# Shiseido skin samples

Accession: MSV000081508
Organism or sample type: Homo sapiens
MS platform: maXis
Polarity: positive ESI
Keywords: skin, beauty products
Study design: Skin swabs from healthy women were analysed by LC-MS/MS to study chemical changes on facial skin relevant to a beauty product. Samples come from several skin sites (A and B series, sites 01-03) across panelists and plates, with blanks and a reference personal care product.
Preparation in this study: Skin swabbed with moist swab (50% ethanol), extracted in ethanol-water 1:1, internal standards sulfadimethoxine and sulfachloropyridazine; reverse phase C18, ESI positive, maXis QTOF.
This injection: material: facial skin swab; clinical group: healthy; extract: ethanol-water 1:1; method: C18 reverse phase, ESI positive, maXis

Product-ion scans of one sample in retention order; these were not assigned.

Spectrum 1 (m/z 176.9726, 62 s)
'97.9954','510'
'99.9446','546'
'101.0578','567'
'106.9892','335'
'124.9991','494'
'128.9499','350'
'133.9725','582'
'140.9612','98'
'149.0950','340'
'158.0027','247'
'158.9672','999'
'158.9989','484'
'159.9717','968'
'166.9867','561'

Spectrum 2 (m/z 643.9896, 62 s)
'197.1975','183'
'308.9295','703'
'336.8900','183'
'556.7186','693'
'578.8259','224'
'579.7526','398'
'580.8011','581'
'602.7676','469'
'640.9714','999'

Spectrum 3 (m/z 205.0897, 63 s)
'132.0818','37'
'146.0589','47'
'147.0695','28'
'170.0580','77'
'180.0218','31'
'183.0179','49'
'185.9278','25'
'186.9690','20'
'187.1440','32'
'188.0691','999'
'189.0728','199'
'189.1075','23'
'190.0700','38'
'193.0417','32'

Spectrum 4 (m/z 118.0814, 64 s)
'102.0472','999'

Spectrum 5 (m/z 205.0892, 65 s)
'96.9886','27'
'118.0623','43'
'124.0329','27'
'146.0596','123'
'159.0871','39'
'160.0867','46'
'170.0618','36'
'170.9599','32'
'181.9556','20'
'188.0700','999'
'189.0745','136'
'190.0811','23'

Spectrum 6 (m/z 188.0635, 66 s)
'117.0748','702'
'129.0513','520'
'146.0668','999'
'152.9539','452'
'170.9615','344'
'177.9608','283'

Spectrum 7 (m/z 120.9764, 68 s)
'84.9590','999'
'100.0143','115'
'102.9732','340'

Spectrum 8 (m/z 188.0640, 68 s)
'87.8814','45'
'135.9709','239'
'146.0605','999'

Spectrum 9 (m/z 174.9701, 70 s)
'107.9595','265'
'156.9730','999'
'157.9655','324'

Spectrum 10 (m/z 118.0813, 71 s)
'92.2713','999'

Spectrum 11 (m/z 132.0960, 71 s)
'86.0957','999'
'115.0476','50'
'132.0950','358'

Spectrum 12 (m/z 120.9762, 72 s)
'84.9593','999'
'88.0222','127'
'102.9715','109'
'104.0108','89'
'109.0392','84'
'120.9791','169'

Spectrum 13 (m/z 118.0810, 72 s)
'99.0387','999'

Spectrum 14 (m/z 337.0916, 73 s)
'129.0519','589'
'151.0368','169'
'234.9786','464'
'277.1776','455'
'298.9039','999'
'300.9175','642'
'308.8996','446'
'312.9354','161'
'319.9903','303'
'320.1277','250'
'320.7023','161'

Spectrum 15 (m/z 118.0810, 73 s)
'106.4976','178'
'118.0838','999'

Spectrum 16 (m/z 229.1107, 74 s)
'117.9951','177'
'144.0475','45'
'155.1050','159'
'167.1067','45'
'183.1101','999'
'192.9301','76'
'212.0681','139'

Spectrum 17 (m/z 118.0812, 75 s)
'118.0639','178'
'118.0847','999'

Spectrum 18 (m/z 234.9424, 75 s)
'117.0891','543'
'139.8715','119'
'155.9182','999'
'198.0341','119'
'217.9360','351'

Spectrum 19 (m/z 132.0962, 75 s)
'86.0942','798'
'101.0195','209'
'132.0987','999'

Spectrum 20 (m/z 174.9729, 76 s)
'86.0156','133'
'100.9903','733'
'125.0035','999'
'156.9736','577'
'157.9947','622'
'158.1688','688'

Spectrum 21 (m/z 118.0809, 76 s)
'100.9987','145'
'118.0838','999'

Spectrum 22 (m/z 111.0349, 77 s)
'91.0233','234'
'91.9610','363'
'97.0292','267'
'98.5098','308'
'99.5305','999'

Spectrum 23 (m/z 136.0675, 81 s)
'93.6732','46'
'136.0700','999'

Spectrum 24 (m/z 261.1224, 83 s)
'132.1022','999'
'199.0671','322'
'206.8928','371'
'228.1744','380'
'240.0094','449'
'250.7742','205'

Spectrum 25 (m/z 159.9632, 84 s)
'113.9570','113'
'117.9425','651'
'141.0574','999'
'141.9412','686'
'141.9584','903'
'143.9977','582'

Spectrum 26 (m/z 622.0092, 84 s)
'162.0419','360'
'167.9984','336'
'221.9367','299'
'227.9290','250'
'229.9205','315'
'246.9162','295'
'254.9240','397'
'265.9491','262'
'269.9328','229'
'271.9325','336'
'290.9272','512'
'331.9567','725'
'332.9047','315'
'333.8704','262'
'376.8288','246'
'413.9839','303'
'415.9760','618'
'455.9718','372'
'463.4428','336'
'496.0089','241'
'531.3336','336'
'540.0105','999'

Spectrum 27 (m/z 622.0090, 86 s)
'193.9828','564'
'208.9668','435'
'212.9178','334'
'229.9900','334'
'245.9346','479'
'267.9373','793'
'288.9322','503'
'289.9537','797'
'290.9225','676'
'331.9601','298'
'332.9569','519'
'341.8580','314'
'351.9584','999'
'352.9319','310'
'356.8345','330'
'390.9848','387'
'393.9559','294'
'394.9718','350'
'415.0186','322'
'453.0500','451'
'540.0054','503'
'580.2846','302'

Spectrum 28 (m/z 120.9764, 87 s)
'79.0204','405'
'84.9577','999'
'102.0097','330'
'102.9676','419'
'120.9799','583'

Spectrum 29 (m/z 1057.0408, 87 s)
'136.0703','87'
'154.0806','105'
'681.1485','73'
'741.0084','49'
'911.7174','65'
'922.0365','54'
'943.9917','999'
'944.2808','52'
'944.9944','236'
'945.9956','43'
'947.0214','41'
'991.6236','73'

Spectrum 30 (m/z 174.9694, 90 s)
'138.9623','523'
'150.0431','362'
'153.9646','738'
'156.9695','959'
'158.0137','999'

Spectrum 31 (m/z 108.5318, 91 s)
'89.5012','288'
'90.9482','999'
'99.2327','98'
'99.4486','113'

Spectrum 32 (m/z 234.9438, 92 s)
'202.9467','999'
'221.9305','979'

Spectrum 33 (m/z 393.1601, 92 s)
'168.0472','134'
'177.0081','492'
'233.8318','761'
'234.8536','656'
'235.1081','440'
'276.8657','910'
'290.9101','999'
'294.8697','880'
'299.0739','723'
'305.8888','858'
'329.8809','627'
'339.4079','641'
'341.0253','380'
'356.1343','462'
'359.2450','507'
'361.1492','358'
'374.1985','596'
'390.9157','627'

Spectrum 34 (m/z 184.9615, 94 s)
'95.0125','371'
'160.9721','429'
'162.0166','487'
'163.9680','450'
'165.0070','297'
'166.9876','949'
'174.9852','999'

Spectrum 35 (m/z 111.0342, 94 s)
'77.9991','700'
'79.0147','185'
'86.9999','713'
'88.0220','884'
'90.9507','566'
'97.0262','999'
'100.0300','878'
'100.0873','165'
'104.0307','649'
'106.0297','522'

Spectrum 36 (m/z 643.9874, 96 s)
'219.0732','571'
'328.7750','466'
'383.8062','866'
'425.7568','685'
'453.0594','999'
'454.9581','295'
'493.1296','171'
'532.7794','333'
'549.6112','238'
'549.6531','476'
'553.4896','162'
'554.0524','124'
'562.8038','238'
'581.7452','714'

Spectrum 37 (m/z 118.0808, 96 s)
'97.9893','999'

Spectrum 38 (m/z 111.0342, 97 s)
'79.0186','690'
'82.0221','357'
'88.0209','619'
'97.0287','999'
'98.0003','553'
'99.0131','820'
'99.1297','250'
'99.8896','535'
'99.9489','476'
'100.0312','476'

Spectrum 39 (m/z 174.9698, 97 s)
'98.9916','183'
'115.1259','45'
'138.9597','95'
'156.9635','198'
'158.0019','243'
'166.8926','45'
'174.9724','999'

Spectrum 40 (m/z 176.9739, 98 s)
'88.9302','558'
'96.9958','124'
'106.9918','634'
'133.9793','689'
'140.9550','537'
'158.0080','999'

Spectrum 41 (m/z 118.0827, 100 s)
'116.9660','216'
'118.0860','999'
'118.1467','159'

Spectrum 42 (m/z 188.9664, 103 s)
'84.9618','208'
'131.9312','165'
'162.0066','999'
'181.9729','79'

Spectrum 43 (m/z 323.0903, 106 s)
'153.8852','35'
'189.0479','143'
'207.0574','127'
'215.8632','188'
'219.1573','68'
'233.0675','281'
'236.9767','211'
'251.0762','135'
'252.9177','88'
'277.0938','999'
'277.2066','209'
'278.0997','98'
'283.9020','158'
'285.2130','121'
'295.1085','389'
'296.1184','158'
'301.1039','160'
'305.1678','152'
'310.9032','194'
'311.8963','35'
'321.1028','121'

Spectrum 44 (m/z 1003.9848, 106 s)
'84.0796','63'
'414.9278','73'
'611.6769','24'
'697.0541','63'
'725.1069','50'
'736.2204','88'
'775.2112','38'
'802.6250','57'
'854.6359','51'
'922.0278','70'
'925.1137','65'
'927.3962','49'
'943.9896','999'
'944.9778','275'
'945.0529','102'
'946.0245','21'
'946.1983','48'
'949.0993','22'

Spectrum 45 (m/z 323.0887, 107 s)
'115.0792','146'
'144.9851','113'
'189.0399','124'
'207.0568','196'
'224.9023','122'
'233.0661','142'
'239.1913','111'
'251.0758','185'
'258.9148','96'
'259.0872','70'
'277.0930','999'
'278.1024','91'
'290.9349','97'
'295.1027','370'
'295.1492','122'
'296.0880','73'
'321.2101','74'

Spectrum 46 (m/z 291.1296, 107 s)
'101.0594','999'
'217.0517','933'
'254.9058','966'
'269.9154','922'
'270.0712','944'
'274.8991','154'

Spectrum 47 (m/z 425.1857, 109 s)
'139.0408','599'
'147.0436','565'
'158.9640','661'
'272.8834','358'
'286.3283','792'
'290.8885','372'
'291.0904','999'
'320.8843','269'
'324.8452','124'
'335.3692','565'
'335.8581','489'
'380.0212','158'
'384.8567','289'
'385.7272','76'
'395.8592','413'
'403.1407','482'
'419.3857','124'

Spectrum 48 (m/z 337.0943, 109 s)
'139.0349','310'
'171.0592','306'
'194.9095','429'
'204.0622','50'
'215.0979','301'
'225.1225','379'
'240.9094','310'
'263.1684','242'
'272.9068','287'
'277.1254','210'
'294.9168','442'
'296.9337','406'
'298.9020','82'
'308.8974','278'
'312.9041','283'
'317.1770','429'
'335.1685','999'

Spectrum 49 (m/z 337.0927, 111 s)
'121.0361','121'
'129.0987','33'
'153.0506','156'
'179.0010','150'
'239.9335','222'
'264.8782','134'
'335.1660','999'

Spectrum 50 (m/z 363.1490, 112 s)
'133.8628','185'
'195.0144','793'
'202.9635','927'
'226.9587','988'
'240.1048','731'
'292.9073','432'
'330.9038','834'
'345.1831','412'
'354.1341','371'
'361.1600','700'
'361.2296','999'

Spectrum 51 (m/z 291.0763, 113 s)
'123.0448','623'
'139.0379','999'
'147.0409','165'
'153.0543','251'
'165.0539','241'
'169.0499','202'
'179.0654','145'
'194.0788','234'
'230.1349','315'
'254.9541','170'
'272.9225','111'

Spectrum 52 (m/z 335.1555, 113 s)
'227.0177','576'
'232.2361','152'
'253.8604','745'
'272.8882','999'
'280.8944','982'
'294.9234','347'
'306.0570','559'
'316.1217','525'

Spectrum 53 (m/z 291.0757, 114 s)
'119.0005','113'
'123.0414','461'
'135.0429','109'
'139.0383','999'
'140.0410','182'
'147.0447','207'
'165.0537','292'
'166.0622','133'
'167.0689','139'
'179.0699','101'
'197.1232','121'
'207.0656','142'
'212.9201','134'
'242.9459','127'
'249.0718','113'
'249.9581','92'
'251.9782','76'
'266.0956','149'
'267.9156','67'
'273.0753','97'

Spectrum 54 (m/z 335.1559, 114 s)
'124.0371','598'
'168.0648','735'
'218.0844','999'
'245.0293','911'
'266.9413','500'
'271.1873','735'
'277.2084','627'
'278.9267','686'
'295.0482','686'
'316.9081','656'
'326.2372','186'
'332.8908','823'
'333.2788','646'

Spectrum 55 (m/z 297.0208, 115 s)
'166.0921','835'
'193.2276','246'
'232.0963','999'
'234.9535','629'
'238.8855','192'
'295.1841','848'

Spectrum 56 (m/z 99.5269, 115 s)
'88.0231','999'
'88.0412','207'
'90.5207','542'

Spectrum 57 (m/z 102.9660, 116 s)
'84.9596','465'
'88.0215','999'
'97.0267','309'

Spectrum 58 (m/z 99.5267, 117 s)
'80.9903','393'
'88.0221','297'
'90.9712','66'
'97.0270','999'

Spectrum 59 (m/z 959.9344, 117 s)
'239.1240','435'
'303.0701','460'
'447.9511','681'
'473.9105','169'
'475.0544','117'
'477.8895','84'
'527.9168','473'
'590.3782','117'
'599.9371','447'
'622.7212','175'
'628.3080','999'
'640.6898','324'
'671.9079','454'
'693.9808','662'
'762.1223','584'
'779.1345','253'
'831.8796','370'
'887.4042','117'
'892.7491','253'
'902.0936','311'
'921.9929','486'
'952.0037','441'

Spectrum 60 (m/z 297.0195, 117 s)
'120.0780','493'
'166.0901','999'
'193.8948','120'
'194.9286','526'
'209.0830','586'
'240.8861','266'
'255.1485','426'
'273.9117','400'
'280.9091','566'
'286.9250','999'

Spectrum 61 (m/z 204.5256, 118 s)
'165.0177','211'
'166.0087','330'
'169.0194','248'
'180.0088','265'
'180.0521','265'
'184.1236','340'
'184.9682','999'
'185.0140','272'
'186.9346','258'
'193.0179','275'
'194.0836','194'

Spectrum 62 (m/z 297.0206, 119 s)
'97.0334','165'
'110.0691','999'
'193.0772','715'
'266.9477','568'
'269.9166','862'
'277.1284','174'
'295.1090','568'

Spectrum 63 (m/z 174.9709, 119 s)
'97.9913','644'
'113.0710','971'
'129.0509','765'
'134.9763','999'
'138.9449','756'
'147.9853','831'
'151.0304','579'
'156.9598','822'
